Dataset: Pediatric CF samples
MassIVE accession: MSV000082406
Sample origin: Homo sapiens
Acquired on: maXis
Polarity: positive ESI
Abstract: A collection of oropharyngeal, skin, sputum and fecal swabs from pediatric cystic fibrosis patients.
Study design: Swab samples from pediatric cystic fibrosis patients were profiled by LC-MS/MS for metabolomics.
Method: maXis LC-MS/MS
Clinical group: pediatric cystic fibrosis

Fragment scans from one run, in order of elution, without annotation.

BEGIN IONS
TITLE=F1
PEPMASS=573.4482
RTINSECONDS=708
227.1991 999
228.2018 73
233.1114 313
261.1109 87
261.1420 72
283.2638 58
291.1917 224
337.1102 86
365.1328 52
571.4290 46
573.4432 235
END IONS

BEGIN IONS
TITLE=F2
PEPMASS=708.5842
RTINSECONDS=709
109.0986 54
151.1129 64
209.1072 62
223.1351 61
291.1989 56
337.1040 66
365.1332 937
366.1358 356
367.1357 54
383.2341 60
425.2631 60
427.2027 101
706.5872 60
708.5821 999
END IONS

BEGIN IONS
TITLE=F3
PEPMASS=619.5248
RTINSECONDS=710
107.0874 56
119.0871 50
209.1131 171
227.1989 492
228.2005 66
305.1692 146
306.1786 67
311.2945 244
312.3105 53
407.2542 56
513.3926 51
555.3742 81
617.4680 181
619.5238 999
END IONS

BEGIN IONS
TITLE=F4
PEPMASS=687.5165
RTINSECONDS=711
189.1650 103
195.1057 106
235.1128 88
249.1073 85
307.2747 93
399.2081 167
401.2229 340
402.2433 150
403.2386 999
404.2475 160
684.5360 146
685.4919 297
685.5422 227
687.5140 666
END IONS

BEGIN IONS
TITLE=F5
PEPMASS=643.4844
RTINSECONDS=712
117.0896 446
157.1237 639
175.1322 999
233.1734 805
291.2138 574
389.2502 951
447.2910 699
448.2954 331
505.3324 865
563.3732 785
621.4160 650
641.4734 406
641.5096 433
643.4874 526
END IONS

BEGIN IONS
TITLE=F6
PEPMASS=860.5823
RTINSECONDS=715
149.1299 99
389.2502 80
496.3319 75
503.3329 84
525.3336 84
581.4088 72
679.4556 92
680.6129 121
792.5945 999
793.6014 478
794.6004 160
856.6411 78
857.6761 126
858.6647 155
END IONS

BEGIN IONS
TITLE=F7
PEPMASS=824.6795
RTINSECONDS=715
111.1175 72
137.0980 65
255.2325 999
256.2336 123
297.2799 72
337.1042 87
389.2691 70
539.3620 69
821.6735 138
822.2313 137
822.5500 70
822.6190 91
822.6757 108
824.6812 304
END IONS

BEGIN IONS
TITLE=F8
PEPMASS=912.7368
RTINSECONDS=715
125.0941 106
243.1327 89
255.2310 999
333.2065 128
356.0767 129
365.1354 165
380.2646 97
385.2414 112
629.4098 92
777.5350 101
909.7079 124
910.6245 102
910.7043 208
912.7325 397
END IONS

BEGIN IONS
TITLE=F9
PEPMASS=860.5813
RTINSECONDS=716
176.1519 57
205.1925 87
273.1847 58
309.2756 63
425.3816 78
496.3297 62
662.6085 72
792.5974 999
793.5973 504
794.5975 134
795.6091 56
857.5685 82
858.6440 78
858.6874 62
END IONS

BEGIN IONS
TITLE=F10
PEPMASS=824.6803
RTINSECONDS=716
107.0876 135
171.0590 100
255.2321 999
256.2361 238
283.2659 195
297.2360 99
337.1096 137
364.2387 94
821.5701 111
821.6400 116
821.6815 143
822.5231 107
822.5805 163
822.6287 111
END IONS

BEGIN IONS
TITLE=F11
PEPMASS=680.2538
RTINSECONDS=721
283.2632 210
284.2682 52
337.1043 453
338.1102 112
365.1352 999
366.1385 232
395.2564 56
END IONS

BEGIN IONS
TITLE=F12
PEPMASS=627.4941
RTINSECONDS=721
151.1105 178
225.1530 107
243.1714 170
243.2117 111
283.2608 166
300.1605 146
319.1876 702
343.1805 172
343.2217 999
344.2332 254
371.2578 215
373.2322 120
624.4583 125
625.4792 360
END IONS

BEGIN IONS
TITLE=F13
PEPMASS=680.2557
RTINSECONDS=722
283.2625 149
337.1029 432
338.1057 75
365.1345 999
366.1374 299
367.1425 51
END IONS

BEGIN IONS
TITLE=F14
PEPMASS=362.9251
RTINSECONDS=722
59.8941 92
90.9756 236
105.0319 999
106.0318 130
135.0818 112
162.1187 85
163.0764 971
164.0772 173
165.0790 86
216.9159 143
243.1005 231
244.0980 88
294.1324 124
348.1020 88
END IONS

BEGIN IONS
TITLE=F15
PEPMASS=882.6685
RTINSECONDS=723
105.0681 107
158.9661 105
186.1243 167
197.1273 108
545.8749 110
599.4120 117
641.4268 163
698.9548 107
878.6683 122
879.6521 155
879.7419 121
880.6589 258
880.7417 192
882.6688 999
END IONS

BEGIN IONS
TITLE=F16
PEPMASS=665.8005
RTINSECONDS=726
157.1224 55
175.1337 63
233.1747 45
267.1587 41
302.2001 43
365.1391 63
409.2744 45
429.2841 48
505.3293 43
511.4092 50
563.3735 92
663.5511 999
END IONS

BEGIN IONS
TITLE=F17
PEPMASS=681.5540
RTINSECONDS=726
283.2639 88
337.1033 485
338.1095 84
365.1342 999
366.1387 115
397.2635 154
399.2177 53
679.5483 84
681.5601 336
END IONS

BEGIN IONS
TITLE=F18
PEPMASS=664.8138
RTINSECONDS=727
107.0692 407
108.0851 766
117.0901 828
175.1334 652
215.1425 493
233.1731 999
291.2136 479
309.2757 446
365.1328 454
389.2502 535
448.2936 752
505.3284 613
511.4097 539
563.3683 845
END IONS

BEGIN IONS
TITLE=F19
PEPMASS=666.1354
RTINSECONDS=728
117.0920 179
157.1200 61
175.1310 97
233.1723 126
389.2492 92
409.2616 88
437.2803 61
447.2897 106
467.3062 61
511.4013 72
563.3773 97
621.4232 96
663.5515 999
664.5549 664
END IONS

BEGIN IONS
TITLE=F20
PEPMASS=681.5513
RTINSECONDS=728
283.2657 109
284.2668 41
337.1045 507
338.1053 65
365.1352 999
366.1361 300
367.1370 104
395.2523 73
397.2726 346
398.2700 113
401.2372 41
679.5336 86
679.5710 76
681.5612 352
END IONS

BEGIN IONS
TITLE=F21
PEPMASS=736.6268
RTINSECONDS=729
99.0815 91
115.0766 87
117.0894 165
175.1351 158
177.1130 94
255.2310 999
261.1132 85
283.2604 305
297.2742 115
389.2512 89
453.2946 78
505.3377 104
563.3752 114
736.6299 149
END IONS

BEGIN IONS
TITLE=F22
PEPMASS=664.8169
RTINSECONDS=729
117.0897 406
175.1324 994
186.1220 458
233.1751 999
234.1764 549
349.2538 475
365.1386 450
389.2484 906
438.2945 586
445.2851 408
447.2890 841
467.3090 502
505.3320 659
511.4043 644
END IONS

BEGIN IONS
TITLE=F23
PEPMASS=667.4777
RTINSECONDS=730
175.1305 119
365.1363 185
383.2158 120
389.2481 235
447.2930 325
467.3135 197
505.3284 129
511.4096 166
563.3770 129
663.5560 195
664.5541 999
665.4779 151
665.5486 709
667.4760 484
END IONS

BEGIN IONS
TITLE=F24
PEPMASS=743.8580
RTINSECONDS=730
115.0743 449
117.0905 669
175.1332 565
233.1723 343
244.1624 373
291.2152 341
389.2503 330
438.2866 411
447.2876 601
505.3330 352
563.3765 353
621.4200 410
737.5074 391
741.5837 999
END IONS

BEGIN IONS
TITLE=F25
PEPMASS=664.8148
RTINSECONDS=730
117.0904 999
157.1183 278
175.1330 611
233.1721 478
244.1670 278
309.2780 308
325.2012 262
365.1359 475
438.2860 314
447.2927 386
503.3146 262
505.3321 333
563.3763 480
621.4183 290
END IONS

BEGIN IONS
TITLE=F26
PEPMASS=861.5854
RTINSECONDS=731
141.1644 118
175.1285 88
221.1497 80
226.9504 127
233.1834 82
337.1050 102
389.2398 75
438.2975 70
792.5901 999
793.6029 389
794.5981 190
859.6512 124
859.7147 113
861.5766 106
END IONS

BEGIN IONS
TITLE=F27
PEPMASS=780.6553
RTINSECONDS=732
133.0840 41
255.2303 999
256.2338 130
283.2560 70
284.2643 48
297.2776 62
777.6108 44
780.6521 334
END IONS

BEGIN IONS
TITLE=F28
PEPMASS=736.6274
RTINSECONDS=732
115.0755 73
175.1331 57
233.1737 73
244.1615 56
255.2307 999
256.2351 227
283.2588 169
291.2148 75
297.2779 70
448.2979 60
505.3218 65
563.3835 57
602.5221 114
736.6353 115
END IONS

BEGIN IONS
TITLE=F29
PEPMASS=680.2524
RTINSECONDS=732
283.2606 89
284.2629 41
337.1034 701
338.1073 125
365.1330 999
366.1367 163
367.1449 55
END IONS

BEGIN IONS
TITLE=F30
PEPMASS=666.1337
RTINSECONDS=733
117.0899 171
157.1227 105
175.1334 150
233.1741 147
291.2155 87
389.2488 181
447.2896 147
467.3091 90
505.3322 142
525.3644 75
563.3718 239
621.4208 143
663.5502 999
664.5544 530
END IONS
